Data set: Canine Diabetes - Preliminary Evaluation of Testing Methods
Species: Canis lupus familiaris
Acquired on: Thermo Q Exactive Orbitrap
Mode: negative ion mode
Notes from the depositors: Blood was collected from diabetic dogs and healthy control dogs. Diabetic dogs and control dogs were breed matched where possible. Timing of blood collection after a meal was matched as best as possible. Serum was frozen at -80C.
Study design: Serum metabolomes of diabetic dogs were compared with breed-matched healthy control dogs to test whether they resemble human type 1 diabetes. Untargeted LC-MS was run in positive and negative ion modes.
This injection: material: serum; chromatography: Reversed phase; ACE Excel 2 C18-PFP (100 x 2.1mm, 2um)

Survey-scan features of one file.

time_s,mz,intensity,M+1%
45,381.085,2.6e5,-
45,166.028,2.4e5,-
45,382.104,2.0e5,-
45,204.057,1.9e5,-
45,347.079,1.1e5,-
45,275.022,5.9e5,-
45,170.997,4.2e5,-
45,166.044,4.0e5,-
45,403.082,3.5e5,-
45,126.922,3.2e5,-
45,457.102,3.0e5,-
45,293.032,2.4e5,-
45,306.100,2.4e5,-
45,350.078,2.1e5,-
45,447.031,2.0e5,-
45,313.042,2.0e5,-
45,83.975,1.2e5,-
45,351.074,6.6e5,-
45,250.093,4.4e5,-
45,242.079,3.8e5,-
45,379.068,3.0e5,-
45,449.031,1.7e5,-
45,274.025,1.5e5,-
45,303.002,8.3e4,-
46,294.070,4.6e5,-
46,177.002,3.9e5,-
46,251.041,3.0e5,-
46,249.042,2.6e5,-
46,503.143,2.5e5,-
46,511.129,2.5e5,-
46,321.063,2.2e5,-
46,84.951,2.0e5,-
46,146.867,1.8e5,-
46,176.006,1.8e5,-
46,206.002,1.8e5,-
46,350.031,1.5e5,-
46,125.991,1.4e5,-
46,224.762,1.2e5,-
46,154.898,6.8e5,-
46,344.102,5.7e5,-
46,297.073,4.8e5,-
46,156.895,4.7e5,-
46,204.979,4.5e5,-
46,94.980,3.2e5,-
46,299.070,2.2e5,-
46,157.027,2.0e5,-
46,263.020,2.0e5,-
46,247.024,1.7e5,-
46,335.023,1.7e5,-
46,144.870,1.6e5,-
46,203.983,1.5e5,-
46,275.092,1.5e5,-
46,308.118,1.3e5,-
46,205.084,1.1e5,-
46,256.060,4.5e5,-
46,262.073,3.5e5,-
46,252.066,3.2e5,-
46,265.074,2.5e5,-
46,187.019,2.2e5,-
46,288.053,2.1e5,-
46,114.984,2.0e5,-
46,176.817,1.8e5,-
46,225.986,1.7e5,-
46,222.765,1.6e5,-
46,275.054,1.2e5,-
46,160.062,1.1e5,-
46,185.022,5.3e5,-
46,309.064,5.2e5,-
46,293.069,4.0e5,-
46,307.047,3.2e5,28
46,178.815,2.7e5,-
46,244.027,1.8e5,-
46,175.047,1.7e5,-
46,235.027,1.1e5,-
46,251.022,1.0e5,-
46,162.009,1.0e5,-
46,335.042,1.0e5,-
46,343.090,3.3e5,-
46,157.062,2.5e5,-
46,280.104,2.3e5,-
46,171.041,1.5e5,-
46,184.947,1.4e5,-
46,194.050,1.3e5,-
46,345.106,1.0e5,-
46,354.152,9.8e4,-
47,221.997,5.3e5,-
47,166.034,5.0e5,-
47,204.004,4.7e5,-
47,166.018,2.6e5,-
47,234.066,2.3e5,-
47,223.994,2.2e5,-
47,429.125,1.7e5,-
47,253.049,1.3e5,-
47,308.068,1.3e5,-
47,346.091,1.2e5,-
47,187.120,9.7e4,-
47,300.009,9.4e4,-
47,252.944,9.1e4,-
47,280.032,8.5e4,-
47,254.014,4.9e5,-
47,214.956,4.9e5,-
47,256.013,4.6e5,-
47,216.954,4.4e5,-
47,172.073,3.3e5,-
47,152.023,2.6e5,-
47,347.964,1.6e5,-
47,349.961,1.3e5,-
47,279.955,1.1e5,-
47,221.951,9.8e4,-
47,283.967,9.3e4,-
47,292.003,5.2e5,-
47,349.184,3.2e5,-
47,116.046,3.2e5,-
47,175.085,3.2e5,-
47,250.947,1.9e5,-
47,371.165,1.7e5,-
47,365.073,1.6e5,-
47,154.928,1.2e5,-
47,158.847,1.0e5,-
47,71.013,4.8e5,-
47,286.067,4.7e5,-
47,193.816,2.8e5,-
47,218.078,2.5e5,-
47,310.126,2.4e5,-
47,332.108,1.7e5,-
47,344.024,1.7e5,-
47,167.013,1.6e5,-
47,248.021,1.4e5,-
47,390.066,8.8e4,-
47,379.083,7.8e4,-
47,201.802,5.5e5,-
47,164.836,5.4e5,-
47,377.085,2.3e5,-
47,293.049,2.2e5,-
47,140.986,1.8e5,-
47,313.023,1.8e5,-
47,204.905,1.5e5,-
47,272.954,1.2e5,-
47,196.811,1.0e5,-
47,196.842,9.6e4,-
47,90.027,9.5e4,-
47,154.020,8.2e4,-
47,356.119,7.9e4,-
48,264.084,6.0e5,7
48,247.007,5.1e5,-
48,266.981,4.8e5,-
48,245.043,2.6e5,-
48,196.028,2.4e5,-
48,74.961,2.1e5,-
48,397.110,1.2e5,-
48,190.896,1.2e5,-
48,206.902,9.6e4,-
48,76.958,8.2e4,-
48,332.132,1.5e5,-
48,308.099,3.6e5,-
48,293.074,2.7e5,-
48,134.013,2.0e5,-
48,236.963,2.0e5,-
48,112.015,1.9e5,-
48,250.972,1.6e5,-
48,238.961,1.6e5,-
48,252.969,1.3e5,-
48,267.966,8.4e4,-
48,719.286,8.2e4,-
48,148.944,6.0e5,-
48,188.031,5.2e5,-
48,102.056,3.2e5,-
48,310.092,3.0e5,-
48,485.129,1.7e5,-
48,194.010,1.2e5,-
48,243.018,1.2e5,-
48,118.952,1.0e5,-
48,234.073,9.8e4,-
48,132.947,8.6e4,-
48,121.944,7.8e4,-
48,140.010,3.8e5,-
48,156.029,2.5e5,-
48,166.029,2.3e5,-
48,155.021,2.2e5,-
48,89.010,1.9e5,-
48,702.293,1.9e5,-
48,544.250,1.8e5,-
48,312.089,1.0e5,-
48,468.136,1.0e5,-
48,487.128,9.4e4,-
48,220.032,7.9e4,-
49,119.947,2.2e5,-
49,351.057,1.5e5,-
49,192.023,1.4e5,-
49,216.992,1.3e5,-
49,368.051,1.1e5,-
49,255.014,9.1e4,-
49,585.215,9.0e4,-
49,283.105,9.0e4,-
49,274.951,7.8e4,-
49,242.987,1.2e5,-
49,165.034,1.2e5,-
49,427.171,1.0e5,-
49,188.056,9.0e4,-
49,296.062,1.9e5,-
49,88.965,1.9e5,-
49,299.098,1.2e5,-
49,148.025,8.6e4,-
49,172.970,8.0e4,-
49,214.996,3.9e5,-
49,300.038,2.2e5,-
49,214.039,1.8e5,-
49,336.141,1.1e5,-
49,244.985,1.1e5,-
49,307.085,9.3e4,-
49,209.961,8.2e4,-
49,220.023,8.2e4,-
49,315.080,8.0e4,-
49,176.043,6.6e5,-
49,82.954,5.0e5,-
49,84.951,2.2e5,-
49,176.020,2.1e5,-
49,178.040,1.2e5,-
49,154.966,9.6e4,-
50,228.996,3.6e5,-
50,168.034,2.7e5,-
50,228.065,2.0e5,-
50,218.025,1.9e5,-
50,319.028,1.5e5,-
50,128.981,1.4e5,-
50,326.091,1.0e5,-
50,170.871,9.4e4,-
50,202.969,8.7e4,-
50,221.030,8.1e4,-
50,78.985,8.1e4,-
50,184.075,4.6e5,-
50,163.061,3.0e5,-
50,338.078,2.0e5,-
50,205.035,1.9e5,-
50,186.071,1.6e5,-
50,131.010,1.6e5,-
50,272.045,1.1e5,-
50,175.072,1.0e5,-
50,134.865,5.9e5,-
50,216.010,5.7e5,-
50,114.020,4.7e5,-
50,194.103,3.3e5,-
50,189.088,3.1e5,-
50,344.102,2.3e5,-
50,228.054,1.2e5,-
50,189.989,1.1e5,-
50,226.056,1.1e5,-
50,112.971,9.3e4,-
50,282.982,7.9e4,-
50,170.944,7.8e4,-
50,253.057,5.6e5,-
50,228.960,4.0e5,-
50,273.120,3.7e5,10
50,162.977,1.9e5,-
50,78.985,1.2e5,-
50,180.881,9.1e4,-
50,164.975,8.0e4,-
50,132.868,5.7e5,-
50,152.986,2.4e5,-
50,239.989,1.5e5,-
50,192.051,1.5e5,-
50,292.011,1.4e5,-
50,216.939,1.3e5,-
50,173.007,1.2e5,-
50,270.029,1.1e5,-
50,310.078,9.8e4,-
51,237.992,4.9e5,-
51,154.919,3.0e5,-
51,218.007,2.3e5,-
51,203.067,2.2e5,-
51,248.021,1.9e5,-
51,166.924,1.8e5,-
51,269.087,1.4e5,-
51,249.957,1.3e5,-
51,258.924,1.2e5,-
51,264.109,1.1e5,-
51,210.008,8.4e4,-
51,72.993,6.7e5,-
51,136.863,2.2e5,-
51,222.062,1.5e5,-
51,156.916,1.1e5,-
51,263.981,8.3e4,-
51,239.077,2.1e5,-
51,158.046,1.9e5,-
51,130.015,1.8e5,-
51,115.004,1.1e5,-
51,115.015,1.1e5,-
51,275.054,1.0e5,-
51,87.003,1.0e5,-
51,261.042,2.7e5,-
51,368.088,1.5e5,-
51,171.043,1.4e5,-
51,236.971,1.2e5,-
51,164.927,5.2e5,-
51,312.942,4.2e5,8
51,211.028,4.1e5,11
51,114.056,3.2e5,-
51,239.041,1.8e5,-
51,181.071,1.1e5,-
51,204.099,1.0e5,-
51,250.043,8.9e4,-
51,89.075,7.9e4,-
52,132.013,2.5e5,-
52,127.015,2.4e5,-
52,245.006,1.6e5,-
52,271.009,1.2e5,-
52,259.986,1.2e5,-
52,145.008,1.1e5,-
52,83.013,8.5e4,-
52,182.050,8.5e4,-
52,347.074,8.3e4,-
52,247.027,7.9e4,-
52,182.013,4.7e5,-
52,255.035,2.0e5,-
52,143.046,1.3e5,-
52,424.920,9.2e4,-
52,252.907,8.7e4,-
52,136.932,8.2e4,-
52,323.073,5.2e5,13
52,233.078,4.2e5,11
52,377.085,3.5e5,19
52,127.051,2.1e5,-
52,233.025,1.2e5,-
52,285.013,1.0e5,-
52,341.108,9.2e4,-
52,142.996,9.1e4,-
52,337.097,7.8e4,-
52,387.114,3.1e5,17
52,178.884,2.5e5,-
52,100.988,1.1e5,-
52,132.967,1.1e5,-
52,431.104,3.5e5,17
52,287.052,2.4e5,24
52,159.077,1.5e5,-
53,276.066,2.0e5,-
53,146.010,1.9e5,-
53,237.015,1.3e5,-
53,311.008,1.2e5,-
53,111.020,8.1e4,-
53,159.041,1.4e5,-
53,216.992,1.2e5,-
53,133.992,1.0e5,-
53,284.100,1.2e5,-
53,173.002,9.4e4,-
53,154.062,8.1e4,-
53,133.081,3.3e5,-
53,367.107,1.9e5,16
53,291.033,1.7e5,-
53,247.043,1.0e5,-
54,160.062,5.5e5,8
54,181.062,4.3e5,8
54,166.039,3.0e5,-
54,188.021,2.3e5,-
54,150.024,1.8e5,-
54,186.088,1.0e5,-
54,168.036,1.0e5,-
54,242.039,1.0e5,-
54,276.083,9.4e4,-
54,386.081,8.4e4,-
54,260.020,7.9e4,-
54,198.050,3.9e5,-
54,364.100,1.5e5,-
54,296.086,1.1e5,-
54,91.059,9.7e4,-
54,197.808,2.2e5,-
54,134.028,1.7e5,-
54,195.811,1.6e5,-
54,199.805,1.0e5,-
54,190.018,1.0e5,-
54,418.903,1.2e5,-
54,232.975,9.5e4,-
55,118.942,1.7e5,-
55,84.990,1.6e5,-
55,199.049,1.3e5,-
55,290.088,1.2e5,-
55,132.995,1.1e5,-
55,380.083,1.0e5,-
55,158.847,7.8e4,-
55,148.029,4.0e5,-
55,152.979,1.6e5,-
55,141.067,9.6e4,-
55,114.031,9.2e4,-
55,178.978,8.5e4,-
55,152.986,8.3e4,-
55,145.098,7.9e4,-
55,130.999,7.8e4,-
55,112.052,5.1e5,-
55,291.058,1.3e5,-
55,180.900,8.7e4,-
55,158.034,7.8e4,-
56,182.046,6.7e5,9
56,138.056,1.5e5,-
56,162.041,1.1e5,-
56,156.041,9.3e4,-
56,134.018,9.1e4,-
56,307.090,1.1e5,-
56,308.053,7.9e4,-
56,182.057,2.3e5,-
56,264.109,2.3e5,-
56,318.142,1.2e5,-
